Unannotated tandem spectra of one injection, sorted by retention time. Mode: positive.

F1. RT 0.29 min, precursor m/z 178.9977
133.9819 100
141.9696 96
142.9860 86
118.9194 56
101.9499 49
136.9306 41
150.9751 39
106.9640 37
115.9717 35
132.9641 35
105.9503 33
156.9738 31
87.9389 30
138.9660 26
154.9401 26
124.9760 22
151.9743 21
97.9588 20
102.9604 18
120.9556 18
136.9750 18
142.9648 18
88.9565 18
102.9430 18
157.9733 17
125.9734 16
174.9822 16
138.0004 16

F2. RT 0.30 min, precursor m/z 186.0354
101.9497 100
119.9599 23
133.9820 19
105.9460 16
103.9804 14
159.9813 13
121.9930 13
141.9697 11
126.9976 10
150.9754 9
123.9564 9
145.9915 8
156.9758 7
115.9742 7
163.0203 7
122.9945 7
96.9445 7
145.0127 7
137.9728 6
85.9722 6
134.9814 6
107.9540 6
138.9657 5
132.9635 5
127.9393 5
149.9858 5
136.9276 5
176.9057 5

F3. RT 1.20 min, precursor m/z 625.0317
622.0284 100
623.0300 34
540.0062 18
477.9894 8
558.0170 6
475.9921 5
393.9696 5
541.0074 3
331.9531 3
478.9867 3
413.9764 3
455.9893 3
415.9727 2

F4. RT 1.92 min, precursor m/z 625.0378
622.0288 100
623.0316 35
540.0046 17
477.9872 8
393.9702 6
541.0100 6
558.0153 5
455.9870 5
475.9953 4
331.9525 3
413.9775 3
415.9724 3
290.9287 2

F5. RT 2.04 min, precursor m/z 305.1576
305.1553 100
203.8870 8
185.9844 8
165.0150 6
264.9932 6
283.8827 6
145.0167 6
184.9258 6
235.0897 6
136.9277 5
208.9054 5
263.8680 5
268.9401 5
281.0792 5
147.0445 5
198.8875 5
285.1705 5
229.1678 5
235.8707 5
115.9550 5
144.8898 5
201.0579 5
224.9079 5
272.9194 5
149.0087 5
175.0969 5
187.0352 5
206.8959 5

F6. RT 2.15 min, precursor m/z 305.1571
305.1562 100
193.0926 9
145.0670 7
189.0965 7
110.9702 7
195.9403 7
303.2286 6
215.0390 6
238.0132 6
84.9375 6
151.0812 6
217.0993 6
243.0604 6
163.0390 6
264.0489 6
276.8982 6
282.9037 6
137.0580 5
205.1665 5
238.9648 5
250.1949 5
293.8746 5
132.9966 5
173.0561 5
218.9753 5
120.0827 5
141.0766 5
163.8117 5

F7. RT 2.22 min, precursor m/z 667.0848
622.0281 100
623.0302 13
540.0074 13
558.0150 6
624.0143 5
537.4118 5
620.9671 5
475.9830 5
175.0863 5
618.2946 4
661.7868 4
605.0872 4
512.9734 4
488.8662 4
626.3741 4
350.9405 4
476.9564 4
430.9509 3
436.9604 3
503.0165 3
453.0440 3
625.0413 3
138.0513 3
270.0104 3
421.9717 3
424.0490 3
558.1223 3
622.1617 3

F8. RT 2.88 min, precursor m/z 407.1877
407.1881 100
349.1799 36
197.0242 15
236.0918 12
250.1287 11
313.0700 11
109.0308 10
271.1418 10
182.0225 10
211.0451 10
241.0498 10
186.9915 9
235.1078 9
288.9193 9
315.0784 9
132.1038 9
341.2400 9
347.8929 9
373.0555 9
99.9881 9
139.0365 9
151.0786 9
280.0964 9
297.9819 9
334.9038 9
193.0344 9
325.9449 9
373.0977 9

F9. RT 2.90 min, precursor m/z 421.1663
421.1690 100
363.1634 38
305.1505 13
385.0118 11
391.1948 11
202.1078 10
282.7011 9
364.1669 9
419.2843 8
146.0912 8
112.9729 7
165.0207 7
340.8646 7
305.9243 7
151.0370 7
199.0864 7
155.0724 7
202.9591 7
401.1906 7
121.0628 7
179.1184 6
266.9643 6
380.8566 6
298.0505 6
327.1197 6
339.1267 6
171.0452 6
235.1108 6

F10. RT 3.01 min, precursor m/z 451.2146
451.2140 100
393.2096 19
394.2114 10
217.9993 7
115.0832 6
129.1045 6
284.1035 6
367.1498 6
179.0732 6
286.1312 6
120.0803 5
448.0134 5
271.1057 5
388.1507 5
261.1682 5
285.0963 5
317.1675 5
299.0536 5
190.1503 5
207.0574 5
344.1095 5
239.0352 5
250.9373 5
295.0543 5
295.0888 5
231.0646 5
333.1305 5
359.2498 5

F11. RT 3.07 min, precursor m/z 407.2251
407.2238 100
253.0361 20
139.0551 17
166.1173 16
290.8656 16
158.9797 16
350.0766 16
181.0340 15
211.0601 15
95.0874 15
270.9290 15
317.0661 15
172.1002 14
274.0566 14
237.1326 14
260.1731 14
295.0239 14
308.1259 14
248.9633 14
290.0693 14
295.8885 14
207.0414 13
353.1560 13
231.0373 13
123.0462 13
135.0449 13
229.0501 13
269.1092 13

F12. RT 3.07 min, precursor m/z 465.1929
465.1937 100
407.1927 30
224.1152 14
435.2245 13
241.0775 12
170.0611 11
408.1977 11
319.1072 10
171.1163 10
326.0273 10
433.2234 9
127.0771 9
266.0869 9
269.9938 9
459.5583 9
399.9707 9
227.0206 9
181.0019 9
230.9228 9
335.8539 9
227.9922 8
363.0242 8
401.1166 8
431.1646 8
169.0463 8
227.0745 8
302.0971 8
303.0067 8

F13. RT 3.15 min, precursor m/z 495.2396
495.2394 100
173.0558 15
172.0970 14
142.9362 13
186.1134 13
437.2408 12
268.1182 11
348.0485 11
112.0745 11
193.1006 11
123.0793 10
271.0239 10
254.1001 10
447.0838 10
338.7093 9
292.1250 9
191.1028 9
247.1128 9
151.0394 9
369.0762 9
448.1354 9
216.9907 8
277.0104 8
273.0747 8
197.0517 8
211.1497 8
295.0752 8
384.9766 8

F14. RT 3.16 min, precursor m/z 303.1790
303.1776 100
106.0802 13
147.0877 13
252.9855 13
262.9158 12
121.0628 12
227.0326 12
243.1037 12
260.0353 12
300.8820 12
135.0842 11
178.9827 11
147.1181 11
105.0649 11
215.0766 11
221.0304 11
250.9153 11
208.1357 10
91.0558 10
168.1092 10
190.0516 10
219.9912 10
226.0032 10
273.0275 10
164.0660 9
201.0520 9
145.1003 9
146.0599 9

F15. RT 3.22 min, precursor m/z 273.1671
273.1670 100
271.1512 16
133.1019 5
143.0556 5
161.0647 4
149.0991 4
178.0476 4
188.0669 4
232.9846 4
218.9456 4
197.9070 4
86.0588 4
212.1620 4
168.9248 3
231.1461 3
256.8964 3
168.9920 3
186.1008 3
128.9848 3
144.0795 3
178.0742 3
271.2825 3
135.0772 3
168.0265 3
213.0476 3
216.1100 3
93.0683 3
210.0619 3

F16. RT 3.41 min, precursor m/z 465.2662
465.2646 100
186.1095 20
463.2442 18
193.1310 13
113.0067 10
327.1160 9
203.1436 9
120.0891 8
169.0230 8
305.1666 8
259.0967 8
175.0782 8
243.1006 8
314.1191 8
426.1268 8
214.9367 8
267.0584 8
125.0858 7
355.6601 7
295.1332 7
178.9854 7
194.9867 7
236.0567 7
263.1448 7
305.0694 7
386.1048 7
86.0976 7
267.9885 7

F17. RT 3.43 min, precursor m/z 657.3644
657.3676 100
537.6278 5
355.1540 5
352.3568 5
167.0771 5
575.9077 4
179.0784 4
201.1198 4
275.0548 4
187.0703 4
540.0092 4
172.1028 4
521.0240 4
154.0499 4
554.0100 4
561.1082 4
332.2093 4
637.1373 4
298.0710 4
507.0102 4
283.0822 4
355.0767 4
375.9948 4
399.2433 4
595.1071 4
603.0037 4
328.1919 3
391.0703 3

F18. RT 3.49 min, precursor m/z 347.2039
329.1934 100
347.2028 39
330.1948 34
345.1919 10
327.1771 10
265.1511 8
331.1933 6
177.0090 6
87.0465 5
93.0376 5
138.0370 5
127.0098 5
81.0684 5
239.0677 5
203.1207 5
114.0531 5
133.1018 5
196.0790 5
151.1052 4
168.9970 4
199.0300 4
228.0400 4
257.0491 4
124.0781 4
162.0197 4
225.0603 4
145.0403 4
121.0626 4

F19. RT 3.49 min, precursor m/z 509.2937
509.2898 100
507.2731 17
172.0948 12
273.1158 7
173.1734 6
279.0156 6
438.8650 6
117.0752 6
431.2059 5
472.5585 5
187.0772 5
339.9688 5
388.9301 5
227.0533 5
278.0600 5
317.8792 5
107.0900 5
439.1900 5
456.7067 5
283.1367 5
357.1197 5
360.0412 5
473.1571 5
290.0893 5
186.1120 4
367.1955 4
137.0569 4
369.1025 4

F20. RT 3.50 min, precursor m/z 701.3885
701.3904 100
622.0364 21
172.0971 17
85.0308 14
214.1589 9
659.3787 9
219.1366 9
297.0651 9
162.1057 9
363.1337 9
559.1973 9
416.0818 9
666.1811 9
215.0152 9
355.0974 9
603.9811 9
481.1896 9
552.0505 9
189.0577 9
241.0741 9
286.1006 9
565.4962 9
255.0893 8
409.1839 8
435.1452 8
477.9633 8
559.0046 8
657.2515 8

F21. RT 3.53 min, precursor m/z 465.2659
465.2649 100
338.1459 15
109.0619 14
248.0637 14
175.1203 14
130.0822 13
356.1306 13
165.0581 13
107.0498 13
229.0862 13
246.1039 13
361.0494 13
445.2118 13
316.0282 12
423.7250 12
340.2000 12
375.0662 12
319.0609 12
320.0027 12
353.1559 12
405.0963 11
265.0865 11
463.2823 11
210.0907 11
330.0060 11
174.0983 11
298.9193 11
345.7488 11

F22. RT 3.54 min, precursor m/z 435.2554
435.2562 100
433.2419 32
293.1499 7
137.0671 7
141.0527 6
325.1526 6
308.0805 5
167.1079 5
275.1570 5
158.0910 5
283.2094 5
301.1185 5
154.9470 5
251.8546 5
390.7912 5
280.8721 5
343.1549 5
198.1261 5
172.0977 5
203.0614 5
313.1551 5
282.0529 4
345.9264 4
317.0506 4
378.9576 4
109.0640 4
122.0250 4
172.9538 4

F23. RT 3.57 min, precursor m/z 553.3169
553.3190 100
551.3028 11
151.0809 6
296.2032 6
271.1188 5
181.0500 5
234.0723 5
352.1778 5
411.1533 5
151.0394 5
181.0939 4
213.0781 4
405.1964 4
265.0445 4
297.0901 4
236.0383 4
257.9650 4
375.6634 4
533.1976 4
345.1798 4
530.0941 4
228.1393 4
439.1945 4
459.1407 4
234.0449 4
283.8320 4
441.2051 4
507.9822 4

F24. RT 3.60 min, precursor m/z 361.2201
361.2176 100
359.2007 36
175.0440 16
93.0741 13
219.1133 12
307.1878 11
151.0443 11
188.0232 11
174.0380 9
301.0786 9
137.0578 8
257.0366 8
315.1594 8
212.0838 8
212.9243 8
198.9937 8
211.0710 8
253.1183 8
359.2393 8
139.9475 8
178.0746 8
285.1490 8
123.0802 8
211.9304 8
267.1013 8
163.0718 7
243.1750 7
273.0832 7

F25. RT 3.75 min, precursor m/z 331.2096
331.2094 100
329.1936 11
108.0675 1
149.0632 1
199.1126 1

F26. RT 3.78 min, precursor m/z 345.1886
273.1678 100
345.1871 68
329.1969 25
274.1736 14
343.1641 5
215.1349 5
155.0410 5
197.0660 5
276.0515 4
101.0605 4
330.2048 4
303.2213 4
205.0665 4
177.1133 4
219.0809 4
262.0203 4
293.8776 4
302.0798 4
173.1306 4
273.7177 4
182.1109 4
236.9311 4
271.0239 4
295.0922 4
65.0099 4
255.0451 4
269.1581 3
93.0319 3

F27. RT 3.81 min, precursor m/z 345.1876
273.1668 100
345.1890 61
274.1706 17
271.1540 16
329.1950 7
159.1176 5
343.1655 5
137.0618 5
343.2323 4
243.0636 4
121.1021 4
168.9765 4
233.0757 4
109.0682 4
158.0860 4
161.0571 4
299.0840 4
197.0995 3
224.0498 3
174.9993 3
161.1025 3
208.9914 3
257.0654 3
278.1830 3
172.9696 3
213.1150 3
231.1371 3
285.8273 3

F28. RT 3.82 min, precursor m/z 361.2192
329.1933 100
361.2210 20
287.1501 13
330.1978 9
359.1674 7
327.1799 5
154.0722 5
316.2157 4
331.1947 4
274.9527 4
131.0865 4
216.1312 4
259.0264 4
231.0193 4
145.1018 4
59.0716 4
208.0354 4
255.1055 4
121.1065 3
263.1545 3
287.0616 3
216.0224 3
288.1593 3
194.0245 3
277.1792 3
306.0008 3
97.1007 3
123.0462 3

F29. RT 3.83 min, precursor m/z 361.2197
329.1924 100
361.2197 35
330.1957 31
327.1745 18
287.1497 12
301.1718 10
331.1960 7
231.0857 7
249.1046 7
151.1152 6
109.0640 6
330.2362 6
123.0837 6
135.0750 6
259.9615 6
123.0109 5
162.1059 5
320.8392 5
359.1587 5
175.0888 5
201.0633 5
215.1049 5
91.0569 5
137.0625 5
143.0242 5
201.8619 5
225.0627 5
255.0769 5

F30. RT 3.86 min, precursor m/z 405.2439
387.2346 100
405.2455 47
388.2376 20
403.1752 5
151.0492 4
227.0835 4
102.0463 4
350.1808 4
359.8718 4
272.0756 4
314.0423 4
389.2372 3
320.0633 3
311.1591 3
110.0754 3
279.0192 3
385.0233 3
222.0706 3
361.0080 3
203.1180 3
210.0706 3
212.0306 3
217.0888 3
280.0564 3
312.9820 3
335.0929 3
343.1109 3
115.0043 3

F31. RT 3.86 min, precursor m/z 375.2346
375.2344 100
373.2165 15
247.9761 7
167.0745 7
195.1189 7
260.8952 6
294.1196 6
313.2097 6
250.1348 6
198.1476 6
225.0209 6
101.0585 6
117.0710 6
223.0004 6
297.1518 6
359.1141 6
233.1181 5
268.0275 5
275.0713 5
277.1083 5
185.0934 5
266.1624 5
269.9840 5
197.9797 5
131.0523 5
145.1243 5
171.0192 5
173.1291 5

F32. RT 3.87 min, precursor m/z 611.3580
611.3625 100
609.3409 67
319.1462 14
203.1294 14
99.0440 13
367.9846 13
402.0955 13
247.1159 12
447.9965 12
215.1524 12
299.0723 12
508.8923 11
527.8216 11
163.0794 11
229.1314 11
290.8893 11
416.1269 11
378.1569 11
171.1154 11
241.1477 11
348.2006 11
516.6042 11
167.1542 10
286.1311 10
471.0604 10
549.1679 10
243.0603 10
268.1479 10

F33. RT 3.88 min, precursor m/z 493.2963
493.2969 100
491.2763 11
161.1303 10
211.1468 7
251.0602 7
132.0877 7
257.0526 6
411.1452 6
193.1255 6
476.2441 6
220.0059 6
180.1042 6
364.1957 5
379.1434 5
276.1771 5
384.9726 5
449.6686 5
298.1362 5
345.0099 5
259.1543 5
333.2103 5
387.1367 5
415.2148 5
113.0934 5
131.0546 5
381.8889 5
149.1055 5
401.4631 5

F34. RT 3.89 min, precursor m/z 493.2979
493.2963 100
491.2820 15
132.0923 11
175.0835 10
191.0368 10
272.0461 9
214.0981 9
196.2326 9
256.9793 9
185.1013 8
281.0821 8
419.0318 8
243.1006 8
350.1808 8
337.1490 8
209.0488 8
383.1336 8
491.1455 8
133.0698 8
156.9108 8
380.1817 8
273.9810 7
366.6548 7
271.1156 7
276.1176 7
341.1433 7
447.2674 7
288.9935 7

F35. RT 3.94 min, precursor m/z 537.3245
537.3231 100
131.0842 10
535.2988 9
254.0965 8
218.0609 7
157.0527 6
225.0567 6
327.2022 6
172.0972 6
308.1468 6
112.0471 6
289.9406 6
130.0822 6
409.1682 6
435.9049 6
450.0059 5
466.8840 5
403.3416 5
412.0245 5
133.0996 5
172.1338 5
196.1655 5
162.0704 5
169.1031 5
379.0505 5
394.0364 5
113.0743 5
183.1492 5

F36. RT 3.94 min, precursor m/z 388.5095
233.0726 100
290.1133 96
132.0968 94
107.0884 93
305.3611 93
174.0931 90
175.1150 86
161.1302 81
295.0887 81
331.2148 81
147.0900 79
183.0297 79
198.1308 79
133.9680 77
187.0322 77
211.1140 77
221.0363 77
313.9570 77
185.0931 75
235.1015 74
312.9221 74
154.0474 73
318.2198 73
332.9417 73
158.9897 71
191.1082 71
242.0137 71
255.1510 71

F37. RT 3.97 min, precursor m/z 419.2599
419.2608 100
417.2448 28
173.0781 11
339.2083 9
329.1723 8
383.1568 7
147.0056 7
113.0236 7
213.0577 7
309.2436 7
133.1042 7
143.0955 6
107.0489 6
142.0486 6
290.1776 6
310.2163 6
108.0593 6
287.0600 6
183.0151 6
237.0167 6
253.0581 6
257.1396 6
261.1103 6
356.2038 6
130.0936 6
357.1124 6
162.1037 6
120.0803 6

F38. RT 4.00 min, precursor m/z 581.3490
581.3514 100
236.1102 6
297.1017 6
532.3716 6
486.2668 5
172.0934 5
479.1163 5
84.0455 5
207.0500 5
249.1045 5
110.0713 5
157.0179 5
241.1670 5
531.0696 5
163.0413 5
253.1022 5
185.0931 4
353.1709 4
121.0824 4
386.2219 4
408.0349 4
439.2237 4
524.0963 4
321.0564 4
372.1764 4
241.0126 4
382.0757 4
408.1714 4

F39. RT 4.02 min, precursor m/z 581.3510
581.3491 100
579.3320 24
172.0962 13
344.1169 12
166.9435 12
215.1437 12
401.2999 12
115.0939 12
370.1120 12
326.0525 11
527.1002 11
541.8960 11
171.1180 10
301.0993 10
394.8381 10
451.1286 10
425.0727 10
499.1131 10
212.1070 10
241.1269 10
462.0508 10
507.1431 10
213.0172 9
409.1441 9
143.0887 9
515.2043 9
579.2047 9
382.8340 9

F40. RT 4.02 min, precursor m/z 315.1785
315.1796 100
149.0958 12
109.1056 11
141.0693 10
195.0311 10
153.1260 10
205.0437 10
88.0493 10
312.0120 10
207.0844 9
157.1001 9
173.0532 9
95.0816 8
147.0587 8
211.0755 8
228.0372 8
133.1042 8
171.0972 8
117.0775 8
273.0702 8
195.1199 8
154.0549 8
120.0803 8
119.0802 7
168.9248 7
172.0738 7
221.9211 7
163.0385 7

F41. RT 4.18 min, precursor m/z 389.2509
389.2500 100
387.2341 62
313.1992 2
149.0256 2
268.9854 1
146.0911 1
366.0003 1
340.2846 1

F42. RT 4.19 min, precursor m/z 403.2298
331.2091 100
403.2293 64
332.2127 16
387.2352 14
388.2344 5
273.1665 4
279.1555 4
133.0698 4
173.0780 4
385.2199 4
115.0768 3
281.0622 3
221.0541 3
115.9599 3
163.1125 3
261.1040 3
329.1725 3
161.1002 3
259.9648 3
401.1719 3
245.1260 3
97.0635 3
275.0945 3
163.0353 3
215.0942 3
216.0838 3
287.2017 3
300.1260 3

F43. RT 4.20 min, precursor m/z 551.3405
551.3379 100
109.0620 21
185.0689 18
439.0322 17
549.2473 17
251.1358 16
307.1844 16
336.1402 15
350.9477 15
86.0625 15
279.0579 15
311.0856 15
233.0878 14
247.0566 14
142.0961 14
177.0701 14
204.0116 14
368.1953 14
471.2202 13
178.0556 13
344.2128 13
107.0860 13
549.3349 13
410.1079 12
420.1885 12
183.1024 12
213.1217 12
340.0756 12

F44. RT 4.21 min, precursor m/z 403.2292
331.2087 100
403.2306 66
332.2126 12
387.2358 11
115.9653 3
385.1986 3
285.1331 3
189.0455 3
333.2217 2
171.0607 2
273.1668 2
329.1879 2
388.2386 2
135.0865 2
385.2083 2
187.0132 2

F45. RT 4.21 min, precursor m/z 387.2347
387.2339 100
325.0825 2
187.1328 2
176.1584 2
291.1808 2
214.0835 2
380.7439 2
98.9807 2
231.0252 2
135.0795 2
105.9892 2
155.0361 2
248.9884 2
279.1919 2
203.0646 2
209.0430 2
115.9572 2
130.9749 2
191.1082 2
293.3495 2
325.1399 2
299.1704 2
369.0913 2
157.9785 2
275.1984 2
316.9833 2
341.1887 2
145.0763 2

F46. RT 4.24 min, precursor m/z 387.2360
387.2335 100
115.9621 9
121.0671 7
198.0748 7
138.1049 7
300.0617 6
385.1169 6
203.9718 6
150.0636 5
231.1673 5
336.0652 5
311.0398 5
332.9998 5
385.4396 5
109.0661 5
172.1024 5
177.1123 5
360.2528 5
135.1165 5
256.9027 5
257.0334 5
293.0121 5
369.1792 5
197.0297 5
245.1508 5
371.1070 5
224.9582 4
225.0477 4

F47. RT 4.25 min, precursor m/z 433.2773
433.2744 100
149.0934 10
393.2436 9
93.0702 8
121.0671 8
173.1016 8
293.1180 8
114.0935 8
326.0882 8
278.0669 8
121.0868 8
160.0871 8
216.0515 8
121.1021 7
195.0345 7
359.3552 7
95.0874 7
266.8115 7
319.1959 7
355.2439 7
196.0947 7
338.1386 7
202.0905 7
320.1450 7
133.0996 7
288.2267 7
186.1224 6
240.8953 6

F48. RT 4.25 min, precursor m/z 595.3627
595.3641 100
413.0057 15
449.0027 15
296.0937 14
534.0932 14
470.2278 13
535.0401 13
293.1724 12
337.1377 12
519.0789 12
272.1083 12
223.1281 12
506.2450 12
269.1516 12
339.2107 12
351.1189 12
203.1435 11
295.1878 11
517.1716 11
130.0936 11
161.1328 11
283.1324 11
321.1846 11
400.7264 11
268.0828 11
406.2816 11
465.6990 11
531.7341 11

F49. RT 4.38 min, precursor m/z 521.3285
521.3288 100
519.3040 18
195.0088 14
356.0949 14
149.1322 13
418.3807 12
194.1158 12
189.0963 11
287.2015 10
350.0281 10
292.1928 10
137.0601 10
205.0550 10
325.0335 10
246.1167 9
370.1768 9
185.1797 9
177.0462 9
198.0412 9
346.9032 9
504.9529 9
370.8963 9
374.8660 9
394.1390 9
438.2616 9
519.4865 9
225.1252 9
293.1111 9

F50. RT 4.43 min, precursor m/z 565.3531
565.3521 100
435.2038 11
172.0937 9
503.7520 8
528.2100 8
563.2393 8
99.0816 8
218.1461 7
257.1546 7
141.0717 7
503.2658 7
437.2245 7
219.0662 7
487.2290 7
361.8698 7
323.0866 6
326.1709 6
274.0501 6
427.8811 6
447.2292 6
325.9770 6
481.2293 6
323.1367 6
428.9839 6
529.1928 6
102.0644 6
247.0347 6
440.6875 6

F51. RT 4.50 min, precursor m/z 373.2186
373.2195 100
261.1136 6
247.9261 5
176.0793 5
148.0634 5
172.0477 5
139.0763 4
192.1539 4
315.0571 4
121.0649 4
292.0026 4
152.0699 4
231.0525 4
100.9726 4
328.9993 4
126.0906 4
179.0731 4
161.0672 4
307.1460 4
219.9676 4
267.0032 4
289.2133 4
331.2281 4
86.0939 4
197.0158 4
213.0752 4
371.1639 4
357.1689 4

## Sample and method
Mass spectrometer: maXis
Preparation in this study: Rhizosphere extracted with 80% methanol; maXis QTOF, C18 column, positive mode, 5 µL injection.
Extract: 80% methanol
Run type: medium control
Method: C18 column, positive mode, maXis
Dataset: 2015 10 05 BacilliInteractions
MassIVE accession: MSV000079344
